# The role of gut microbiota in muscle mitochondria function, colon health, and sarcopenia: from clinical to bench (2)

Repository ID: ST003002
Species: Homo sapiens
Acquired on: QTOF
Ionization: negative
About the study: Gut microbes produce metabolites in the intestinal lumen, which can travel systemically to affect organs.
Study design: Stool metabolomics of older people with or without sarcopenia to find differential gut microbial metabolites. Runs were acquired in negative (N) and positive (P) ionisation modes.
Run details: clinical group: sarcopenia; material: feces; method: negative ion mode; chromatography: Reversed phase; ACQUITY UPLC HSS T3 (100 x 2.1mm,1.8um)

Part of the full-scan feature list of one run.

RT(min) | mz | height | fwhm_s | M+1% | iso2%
5.51 | 535.116 | 4.0e3 | 3 | 23 | 38
5.51 | 551.141 | 3.2e3 | 4 | 26 | 33
5.51 | 975.480 | 2.6e3 | 2 | 52 | 53
5.51 | 522.126 | 2.4e3 | 4 | 26 | -
5.52 | 537.324 | 1.4e4 | 4 | 27 | 6
5.52 | 387.201 | 4.2e3 | 5 | 20 | -
5.52 | 341.163 | 3.0e3 | 3 | 18 | 31
5.53 | 305.187 | 1.9e4 | 3 | 14 | 2
5.55 | 385.168 | 3.8e3 | 4 | 23 | -
5.56 | 329.139 | 2.1e3 | 3 | - | -
5.58 | 389.172 | 1.8e3 | 3 | - | -
5.59 | 227.129 | 2.4e3 | 3 | - | -
5.60 | 371.188 | 2.6e3 | 5 | 21 | -
5.61 | 215.129 | 7.0e3 | 3 | 12 | -
5.63 | 369.173 | 6.6e3 | 4 | 19 | -
5.64 | 451.128 | 1.6e4 | 3 | 21 | 28
5.64 | 345.228 | 7.0e3 | 3 | 18 | -
5.64 | 407.138 | 2.9e3 | 3 | 23 | 30
5.67 | 403.269 | 4.6e3 | 6 | 23 | -
5.69 | 257.819 | 2.9e3 | 18 | - | -
5.74 | 204.100 | 2.5e4 | 3 | 10 | -
5.75 | 445.189 | 1.8e3 | 4 | 24 | -
5.77 | 451.128 | 2.8e3 | 3 | - | -
5.78 | 227.129 | 4.4e3 | 3 | 12 | -
5.78 | 371.189 | 3.3e3 | 4 | 17 | -
5.79 | 242.176 | 3.6e3 | 3 | 18 | -
5.81 | 645.291 | 9.8e3 | 3 | 27 | 6
5.81 | 413.199 | 4.9e3 | 3 | 26 | -
5.81 | 708.287 | 2.1e3 | 3 | 39 | -
5.83 | 485.220 | 5.8e3 | 4 | 25 | 8
5.84 | 411.105 | 7.6e3 | 4 | 17 | -
5.84 | 457.953 | 6.2e3 | 4 | 17 | 84
5.85 | 297.113 | 1.3e5 | 3 | 13 | 1
5.85 | 360.109 | 8.5e4 | 4 | 12 | 2
5.85 | 333.090 | 5.0e4 | 3 | 13 | 23
5.85 | 61.989 | 9.6e3 | 5 | - | -
5.85 | 407.279 | 2.0e3 | 3 | 37 | -
5.85 | 421.977 | 1.9e3 | 4 | 24 | 73
5.85 | 595.232 | 1.8e3 | 2 | 37 | -
5.88 | 197.808 | 7.4e3 | 79 | - | -
5.88 | 195.811 | 6.5e3 | 79 | - | -
5.88 | 199.805 | 3.9e3 | 46 | - | -
5.91 | 219.845 | 3.0e3 | 25 | 10 | 63
5.92 | 255.821 | 2.5e3 | 26 | - | -
5.93 | 567.298 | 6.2e3 | 4 | 28 | -
5.97 | 514.124 | 3.1e3 | 3 | 22 | 32
5.98 | 451.129 | 6.3e4 | 3 | 16 | 22
5.98 | 407.138 | 2.7e3 | 3 | 24 | 37
5.98 | 473.110 | 2.4e3 | 4 | 22 | 35
5.98 | 301.202 | 7.1e3 | 4 | 15 | -
6.00 | 393.194 | 2.0e3 | 5 | 24 | -
6.00 | 633.311 | 1.7e3 | 3 | 28 | -
6.05 | 229.144 | 2.1e4 | 3 | 9 | -
6.08 | 187.134 | 5.2e3 | 32 | 13 | -
6.08 | 257.819 | 2.3e3 | 25 | - | -
6.10 | 495.331 | 2.1e3 | 3 | 33 | -
6.12 | 257.082 | 6.7e4 | 3 | 11 | 1
6.13 | 407.279 | 4.8e3 | 3 | 19 | -
6.13 | 417.923 | 3.7e3 | 3 | 15 | 85
6.18 | 161.036 | 1.0e4 | 3 | 7 | -
6.18 | 229.144 | 2.0e3 | 3 | - | -
6.18 | 331.248 | 1.9e3 | 7 | 17 | -
6.18 | 185.118 | 1.7e3 | 36 | - | -
6.22 | 129.092 | 9.0e3 | 3 | 7 | -
6.26 | 299.186 | 3.7e3 | 5 | 20 | -
6.30 | 335.131 | 3.1e3 | 4 | - | -
6.30 | 127.007 | 1.9e3 | 4 | - | -
6.31 | 421.155 | 5.0e5 | 4 | 22 | 30
6.31 | 843.317 | 2.4e5 | 3 | 45 | 71
6.31 | 484.150 | 1.3e5 | 4 | 17 | 25
6.31 | 535.146 | 4.7e3 | 5 | 22 | 31
6.31 | 519.121 | 4.2e3 | 4 | 19 | 35
6.31 | 179.086 | 2.1e3 | 4 | 17 | -
6.31 | 521.079 | 1.7e3 | 4 | - | -
6.32 | 506.131 | 3.1e3 | 5 | 26 | -
6.41 | 367.157 | 7.5e3 | 4 | 16 | -
6.53 | 143.108 | 1.8e3 | 18 | - | -
6.54 | 397.204 | 2.2e3 | 4 | 28 | -
6.56 | 197.808 | 6.5e3 | 17 | - | -
6.59 | 433.117 | 4.6e3 | 3 | 24 | -
6.62 | 415.179 | 2.4e3 | 5 | 19 | -
6.62 | 597.971 | 1.7e3 | 5 | 27 | 46
6.63 | 435.135 | 4.3e5 | 4 | 21 | 30
6.63 | 871.274 | 5.8e4 | 3 | 39 | 69
6.63 | 391.144 | 2.7e4 | 3 | 18 | 25
6.63 | 157.054 | 1.1e4 | 4 | 7 | 30
6.63 | 457.115 | 1.0e4 | 4 | 20 | 29
6.63 | 498.128 | 6.4e3 | 3 | 21 | 29
6.63 | 535.058 | 5.4e3 | 3 | 36 | 37
6.63 | 893.254 | 4.1e3 | 3 | 44 | 68
6.63 | 533.100 | 3.3e3 | 3 | 23 | 44
6.63 | 363.137 | 3.2e3 | 4 | 19 | 32
6.63 | 413.125 | 2.0e3 | 4 | 26 | 33
6.68 | 239.060 | 6.1e3 | 3 | 20 | 9
6.68 | 223.028 | 5.5e3 | 3 | - | -
6.68 | 497.347 | 3.6e3 | 3 | 29 | -
6.68 | 473.302 | 1.9e3 | 3 | 33 | 34
6.71 | 201.149 | 5.2e3 | 32 | - | -
6.71 | 219.845 | 2.5e3 | 27 | - | -
6.75 | 255.821 | 2.0e3 | 27 | - | -
6.77 | 227.129 | 1.5e4 | 3 | 10 | -
6.78 | 257.819 | 2.0e3 | 27 | - | -
6.85 | 227.129 | 8.9e4 | 3 | 7 | 1
6.86 | 183.139 | 4.7e3 | 3 | 12 | -
6.87 | 551.303 | 1.8e3 | 9 | 39 | -
6.91 | 435.133 | 8.7e3 | 3 | 19 | 33
6.91 | 217.003 | 3.0e3 | 61 | - | -
6.91 | 498.128 | 2.0e3 | 3 | 35 | 38
6.91 | 471.240 | 1.8e3 | 5 | 26 | -
6.93 | 479.300 | 2.3e3 | 5 | 35 | -
6.96 | 944.482 | 1.7e3 | 3 | 41 | -
6.96 | 465.320 | 2.2e3 | 3 | 24 | -
7.00 | 389.269 | 3.9e3 | 3 | 25 | -
7.00 | 143.108 | 1.7e3 | 3 | - | -
7.07 | 553.319 | 7.9e3 | 5 | 24 | 9
7.07 | 391.284 | 2.0e3 | 3 | 27 | -
7.14 | 595.349 | 7.9e4 | 3 | 24 | 3
7.14 | 658.345 | 6.4e4 | 3 | 26 | 4
7.14 | 631.325 | 1.6e4 | 3 | 26 | 30
7.14 | 593.333 | 1.2e4 | 4 | 28 | -
7.14 | 656.328 | 3.4e3 | 4 | 30 | -
7.16 | 448.305 | 1.8e3 | 3 | 32 | -
7.20 | 195.811 | 5.9e3 | 96 | - | -
7.21 | 267.123 | 3.5e3 | 3 | 17 | -
7.21 | 391.284 | 1.6e4 | 3 | 18 | -
7.21 | 427.260 | 4.2e3 | 3 | 21 | 25
7.22 | 389.269 | 4.5e4 | 3 | 17 | -
7.22 | 779.544 | 2.8e3 | 2 | 47 | -
7.24 | 427.215 | 1.2e4 | 4 | 21 | 5
7.29 | 359.189 | 1.5e4 | 5 | 14 | 6
7.30 | 215.165 | 5.3e3 | 29 | 12 | -
7.35 | 209.949 | 1.8e3 | 12 | - | -
7.39 | 219.977 | 2.1e3 | 60 | - | -
7.46 | 391.285 | 1.2e5 | 4 | 17 | 2
7.46 | 783.577 | 4.0e4 | 3 | 38 | 8
7.46 | 427.261 | 3.7e4 | 3 | 17 | 22
7.46 | 454.280 | 7.4e3 | 3 | 22 | 4
7.46 | 476.262 | 2.4e3 | 4 | 31 | -
7.46 | 982.987 | 1.8e3 | 618 | - | -
7.54 | 424.245 | 2.2e3 | 4 | - | -
7.54 | 666.383 | 1.9e3 | 4 | 42 | -
7.55 | 391.285 | 1.3e5 | 4 | 17 | -
7.55 | 427.262 | 5.1e4 | 3 | 17 | 24
7.55 | 783.576 | 4.8e4 | 3 | 39 | 7
7.55 | 552.125 | 2.4e3 | 4 | 27 | 86
7.55 | 476.262 | 2.4e3 | 3 | - | -
7.57 | 61.989 | 8.3e3 | 6 | - | -
7.58 | 437.240 | 5.7e3 | 3 | 20 | -
7.60 | 511.272 | 2.5e3 | 5 | 34 | -
7.64 | 424.246 | 1.0e4 | 3 | - | -
7.65 | 389.269 | 1.1e5 | 4 | 17 | -
7.65 | 779.546 | 8.2e4 | 2 | 40 | 10
7.65 | 425.246 | 1.0e4 | 3 | 20 | -
7.65 | 449.290 | 5.9e3 | 4 | 27 | -
7.65 | 489.193 | 4.8e3 | 2 | 38 | -
7.65 | 474.246 | 2.6e3 | 4 | 24 | -
7.70 | 157.123 | 3.5e3 | 3 | - | -
7.73 | 473.217 | 2.6e3 | 3 | 29 | -
7.75 | 436.335 | 2.1e3 | 3 | 44 | -
7.80 | 387.253 | 9.4e3 | 3 | 20 | -
7.80 | 447.310 | 5.2e3 | 3 | 24 | 8
7.80 | 438.261 | 2.1e3 | 4 | - | -
7.80 | 420.251 | 2.1e3 | 3 | 39 | -
7.81 | 497.293 | 2.2e3 | 9 | 28 | -
7.84 | 313.238 | 5.1e3 | 3 | 23 | -
7.87 | 389.269 | 8.7e3 | 3 | 20 | -
7.87 | 425.245 | 1.8e3 | 3 | 24 | 30
7.89 | 171.139 | 2.1e3 | 24 | - | -
7.91 | 229.181 | 4.3e3 | 26 | - | -
7.91 | 209.948 | 2.0e3 | 24 | - | -
7.92 | 243.899 | 1.9e3 | 42 | - | -
7.99 | 438.262 | 3.4e4 | 5 | 16 | 3
7.99 | 495.326 | 2.1e3 | 4 | 36 | -
7.99 | 519.367 | 1.9e3 | 3 | 35 | -
8.02 | 450.261 | 7.8e3 | 3 | 20 | -
8.06 | 535.399 | 2.3e3 | 3 | 30 | -
8.09 | 537.324 | 1.8e3 | 9 | - | -
8.11 | 499.308 | 1.9e3 | 5 | 27 | -
8.14 | 538.186 | 4.1e3 | 4 | 27 | -
8.14 | 315.253 | 3.1e3 | 4 | 19 | -
8.14 | 241.217 | 2.8e3 | 4 | 16 | -
8.15 | 438.262 | 1.3e5 | 4 | 15 | 2
8.15 | 877.530 | 1.1e4 | 3 | 35 | 7
8.15 | 523.239 | 1.8e3 | 5 | 27 | -
8.20 | 243.196 | 2.3e3 | 16 | - | -
8.27 | 476.267 | 3.3e3 | 5 | 26 | -
8.29 | 427.262 | 1.1e5 | 5 | 17 | 22
8.29 | 61.989 | 1.6e4 | 6 | - | -
8.29 | 805.558 | 7.4e3 | 3 | 41 | 10
8.29 | 783.578 | 4.4e5 | 3 | 53 | 11
8.29 | 391.285 | 1.6e5 | 4 | 17 | 2
8.29 | 491.210 | 9.9e4 | 4 | 27 | 5
8.29 | 454.280 | 3.2e4 | 4 | 19 | 3
8.31 | 434.267 | 3.5e4 | 3 | 15 | -
8.31 | 515.303 | 3.6e3 | 6 | 30 | 11
8.33 | 781.560 | 1.0e4 | 3 | 44 | -
8.33 | 115.921 | 3.2e3 | 8 | - | -
8.34 | 436.337 | 1.4e5 | 3 | 40 | 7
8.34 | 536.261 | 3.4e4 | 2 | 51 | 12
8.34 | 873.679 | 1.7e4 | 2 | - | -
8.34 | 874.683 | 1.6e4 | 2 | 33 | 9
8.34 | 425.245 | 8.7e3 | 3 | 24 | -
8.34 | 452.264 | 5.7e3 | 3 | 25 | -
8.35 | 499.332 | 6.5e4 | 3 | 36 | 6
8.35 | 389.269 | 1.3e4 | 3 | 18 | -
8.35 | 472.312 | 2.8e3 | 3 | 45 | 36
8.35 | 550.328 | 2.0e3 | 3 | - | -
8.36 | 315.253 | 2.3e3 | 3 | 20 | -
8.39 | 551.303 | 5.0e3 | 7 | 28 | -
8.39 | 197.808 | 3.8e3 | 55 | - | -
8.39 | 195.811 | 3.3e3 | 56 | - | -
8.39 | 199.804 | 1.9e3 | 56 | - | -
8.43 | 160.842 | 2.1e3 | 33 | - | -
8.44 | 162.839 | 1.7e3 | 35 | - | -
8.47 | 243.196 | 2.2e3 | 16 | - | -
8.48 | 422.267 | 3.6e4 | 3 | 15 | 2
8.49 | 449.326 | 3.1e3 | 3 | 34 | -
8.51 | 515.303 | 3.4e3 | 5 | - | -
8.55 | 533.383 | 1.1e4 | 3 | 26 | 4
8.55 | 509.339 | 5.9e3 | 3 | 29 | 29
8.55 | 536.357 | 3.4e3 | 3 | 32 | -
8.57 | 452.277 | 6.8e3 | 3 | - | -
8.60 | 479.246 | 2.7e3 | 6 | 32 | -
8.61 | 460.282 | 2.9e3 | 3 | 28 | -
8.63 | 217.003 | 1.9e3 | 42 | - | -
8.66 | 514.337 | 2.2e3 | 3 | 37 | -
8.68 | 255.232 | 2.2e3 | 4 | 16 | -
8.68 | 452.278 | 9.3e4 | 4 | 15 | 2
8.68 | 905.561 | 7.7e3 | 3 | 39 | 10
8.68 | 552.201 | 5.1e3 | 4 | 30 | 8
8.77 | 448.282 | 1.5e4 | 3 | 16 | 3
8.77 | 481.261 | 2.8e3 | 6 | 31 | 8
8.80 | 537.323 | 3.9e3 | 6 | 27 | 11
8.80 | 467.246 | 1.7e3 | 6 | - | -
8.89 | 118.920 | 3.9e3 | 57 | - | -
8.92 | 471.347 | 1.1e4 | 5 | 29 | 4
8.98 | 185.154 | 1.6e4 | 3 | 10 | -
8.98 | 478.292 | 4.3e3 | 3 | 23 | -
9.03 | 436.282 | 2.6e4 | 4 | 16 | 2
9.07 | 466.292 | 2.2e3 | 6 | 26 | -
9.10 | 321.243 | 4.9e4 | 3 | 15 | 2
9.10 | 357.219 | 3.2e3 | 3 | 21 | 34
9.11 | 471.347 | 1.6e4 | 3 | 24 | 4
9.13 | 375.289 | 4.3e3 | 3 | 23 | -
9.22 | 429.296 | 2.3e3 | 4 | 29 | -
9.22 | 59.015 | 1.8e3 | 4 | - | -
9.23 | 297.243 | 1.9e3 | 5 | 23 | -
9.24 | 466.293 | 3.5e3 | 3 | 26 | -
9.27 | 134.895 | 5.0e4 | 5 | 8 | -
9.27 | 411.266 | 3.8e3 | 4 | 24 | 31
9.27 | 375.290 | 3.9e4 | 4 | 18 | 2
9.27 | 751.586 | 1.7e4 | 3 | 42 | 10
9.27 | 475.215 | 1.1e4 | 2 | 31 | 6
9.38 | 462.298 | 1.9e4 | 4 | 18 | 3
9.38 | 562.222 | 1.9e3 | 4 | 35 | -
9.43 | 373.274 | 2.2e3 | 3 | 28 | -
9.57 | 199.170 | 9.9e3 | 3 | 10 | -
9.59 | 205.159 | 1.7e3 | 3 | - | -
9.60 | 257.211 | 2.0e3 | 3 | 16 | -
9.61 | 450.297 | 1.7e3 | 4 | 28 | -
9.63 | 537.322 | 1.7e3 | 11 | 35 | -
9.67 | 535.308 | 2.2e3 | 10 | 27 | -
9.72 | 115.921 | 5.7e3 | 6 | - | -
9.72 | 413.263 | 2.3e3 | 6 | - | -
9.73 | 114.934 | 2.3e3 | 102 | - | -
9.74 | 475.215 | 1.5e5 | 3 | 29 | 5
9.74 | 375.290 | 3.4e4 | 4 | 18 | 2
9.74 | 117.929 | 5.4e3 | 138 | - | -
9.74 | 435.310 | 5.0e3 | 7 | 25 | -
9.74 | 216.853 | 3.0e3 | 3 | 20 | -
9.75 | 751.587 | 1.2e5 | 3 | 44 | 7
9.75 | 411.266 | 7.7e3 | 6 | 23 | -
9.75 | 473.220 | 3.3e3 | 4 | 24 | -
9.75 | 773.567 | 2.9e3 | 3 | 49 | -
9.76 | 99.926 | 1.3e4 | 133 | - | -
9.76 | 116.929 | 6.3e4 | 135 | - | -
9.76 | 161.914 | 3.4e3 | 6 | - | -
9.81 | 347.279 | 2.2e3 | 3 | 16 | -
9.81 | 323.235 | 2.1e3 | 3 | 20 | 26
9.85 | 299.259 | 4.0e4 | 3 | 14 | 2
9.85 | 335.235 | 5.1e3 | 4 | 15 | 29
9.92 | 373.274 | 9.2e3 | 4 | 21 | -
9.93 | 409.250 | 1.8e3 | 3 | 24 | 31
9.99 | 213.186 | 2.6e3 | 5 | - | -
10.02 | 265.147 | 2.3e3 | 6 | 14 | -
10.09 | 297.243 | 1.5e4 | 3 | 16 | -
10.12 | 213.186 | 1.5e4 | 3 | 12 | -
10.40 | 389.245 | 5.0e3 | 3 | 19 | 27
10.40 | 239.201 | 3.4e3 | 4 | 17 | -
10.40 | 413.290 | 2.9e3 | 3 | 27 | -
10.51 | 227.201 | 6.6e3 | 3 | 13 | -
10.57 | 271.227 | 8.7e3 | 4 | 14 | -
10.57 | 61.989 | 3.9e3 | 5 | - | -
10.60 | 283.263 | 2.4e3 | 9 | 21 | -
10.63 | 227.201 | 2.6e3 | 4 | 20 | -
10.81 | 311.168 | 1.9e3 | 13 | - | -
10.96 | 158.939 | 1.5e4 | 13 | - | -
10.96 | 115.921 | 1.2e4 | 21 | - | -
10.96 | 161.914 | 6.9e3 | 29 | - | -
10.96 | 241.216 | 2.3e3 | 5 | - | -
10.98 | 234.819 | 1.9e3 | 28 | - | -
11.04 | 134.895 | 8.6e4 | 11 | 7 | 25
11.06 | 132.900 | 2.4e3 | 13 | - | -
11.06 | 114.949 | 1.9e3 | 11 | - | -
11.52 | 498.914 | 2.6e3 | 193 | - | -
11.78 | 362.939 | 4.7e3 | 173 | - | -
11.80 | 1034.990 | 7.3e4 | 315 | - | -
11.83 | 281.247 | 1.8e3 | 7 | 24 | -
11.89 | 1033.988 | 4.0e5 | 372 | - | -
11.89 | 248.960 | 8.6e3 | 157 | - | -
11.96 | 112.986 | 1.1e5 | 168 | - | -
11.96 | 68.996 | 9.2e3 | 144 | - | -
11.96 | 154.973 | 6.4e3 | 206 | - | -
11.96 | 378.917 | 2.3e3 | 143 | - | -
11.96 | 384.934 | 2.2e3 | 150 | - | -
12.00 | 1035.990 | 6.4e3 | 276 | - | -
12.07 | 158.939 | 1.8e4 | 3 | 11 | 3
12.07 | 116.928 | 9.5e4 | 2 | - | -
12.07 | 99.926 | 1.2e4 | 3 | 9 | -
12.07 | 117.929 | 6.7e3 | 3 | - | -
12.07 | 114.934 | 3.0e3 | 3 | - | -
12.07 | 146.966 | 2.5e3 | 2 | - | -
12.07 | 61.989 | 2.0e3 | 3 | - | -
12.07 | 118.927 | 1.7e3 | 2 | - | -
12.08 | 143.991 | 2.9e3 | 2 | - | -
12.10 | 141.017 | 1.2e5 | 2 | 3 | -
12.10 | 417.321 | 3.8e4 | 4 | 16 | 2
12.10 | 59.015 | 1.8e4 | 2 | - | -
12.10 | 305.022 | 1.5e4 | 2 | - | -
12.10 | 387.025 | 1.3e4 | 2 | - | -
12.10 | 223.020 | 7.2e3 | 2 | - | -
12.10 | 469.027 | 6.0e3 | 2 | - | -
12.10 | 551.030 | 3.2e3 | 2 | - | -
12.10 | 194.989 | 2.2e3 | 3 | - | -
12.10 | 351.250 | 2.1e3 | 3 | 22 | -
12.11 | 269.248 | 4.2e3 | 6 | 13 | -
12.12 | 118.919 | 3.5e4 | 2 | - | -
12.12 | 283.028 | 2.1e3 | 2 | - | -
12.12 | 102.924 | 1.9e3 | 2 | - | -
12.13 | 393.276 | 3.6e3 | 2 | 20 | 28
12.14 | 201.025 | 2.5e4 | 3 | 13 | 11
12.14 | 343.036 | 9.1e3 | 2 | 30 | 27
12.14 | 299.005 | 3.2e3 | 9 | - | -
12.15 | 359.014 | 1.6e4 | 3 | 18 | 13
12.16 | 378.984 | 4.5e3 | 4 | 13 | 13
12.16 | 517.002 | 4.0e3 | 3 | 28 | 21
12.16 | 456.994 | 2.9e3 | 5 | 14 | -
12.17 | 217.003 | 1.7e5 | 6 | 3 | 1
12.17 | 374.992 | 6.5e4 | 3 | 7 | 9
12.17 | 532.980 | 1.6e4 | 3 | 10 | 9
12.17 | 173.013 | 7.7e3 | 6 | 6 | -
12.17 | 690.968 | 4.0e3 | 3 | 19 | 14
12.17 | 550.952 | 2.6e3 | 4 | 22 | 53
12.17 | 614.982 | 2.5e3 | 4 | 15 | 19
12.17 | 220.995 | 1.9e3 | 7 | - | -
12.17 | 392.964 | 5.5e3 | 4 | 17 | 40
12.17 | 410.936 | 2.7e3 | 4 | 14 | 85
12.18 | 234.975 | 1.4e4 | 6 | 6 | 36
12.28 | 980.012 | 1.9e3 | 16 | - | -
12.29 | 219.977 | 2.7e3 | 11 | - | -
12.31 | 194.928 | 3.6e3 | 9 | - | -
12.33 | 192.958 | 2.9e3 | 9 | - | -
12.36 | 257.819 | 3.0e3 | 2 | - | -
12.37 | 153.868 | 2.4e3 | 10 | - | -
12.37 | 197.808 | 3.7e4 | 20 | - | -
12.37 | 160.842 | 1.6e4 | 20 | - | -
12.37 | 199.805 | 1.5e4 | 21 | - | -
12.37 | 162.839 | 1.4e4 | 20 | - | -
12.37 | 164.837 | 4.2e3 | 20 | - | -
12.37 | 201.802 | 2.5e3 | 21 | - | -
12.37 | 118.927 | 2.5e3 | 11 | - | -
12.38 | 116.929 | 1.2e5 | 10 | - | -
12.38 | 195.811 | 2.9e4 | 20 | - | -
12.38 | 99.926 | 1.9e4 | 11 | 9 | 3
12.38 | 117.929 | 9.4e3 | 12 | - | -
12.38 | 134.894 | 4.7e3 | 8 | 11 | -
12.38 | 114.934 | 3.5e3 | 11 | - | -
12.42 | 209.949 | 6.1e3 | 5 | 15 | 13
12.42 | 225.926 | 2.1e3 | 15 | - | -
12.42 | 243.899 | 3.0e3 | 4 | - | -
12.45 | 255.822 | 2.8e3 | 8 | - | -
12.46 | 217.003 | 2.6e3 | 12 | - | -
12.47 | 219.850 | 3.2e3 | 19 | - | -
12.60 | 221.851 | 2.7e3 | 7 | - | -
12.61 | 141.868 | 2.1e3 | 12 | - | -
12.71 | 330.842 | 1.9e3 | 17 | - | -
12.71 | 194.928 | 6.7e3 | 25 | - | -
12.72 | 97.960 | 3.5e3 | 19 | - | -
12.73 | 79.958 | 3.6e4 | 16 | - | -
12.73 | 98.957 | 2.3e4 | 17 | - | -
12.73 | 232.874 | 3.2e3 | 16 | - | -
12.73 | 254.949 | 1.7e3 | 26 | - | -
12.74 | 96.961 | 8.7e5 | 17 | - | -
12.74 | 216.909 | 3.7e3 | 19 | - | -
12.75 | 292.895 | 2.3e3 | 19 | - | -
12.76 | 254.856 | 2.1e3 | 24 | - | -
12.76 | 210.900 | 1.9e3 | 44 | - | -
12.80 | 247.839 | 3.9e3 | 23 | - | -
12.89 | 167.882 | 1.7e3 | 38 | - | -
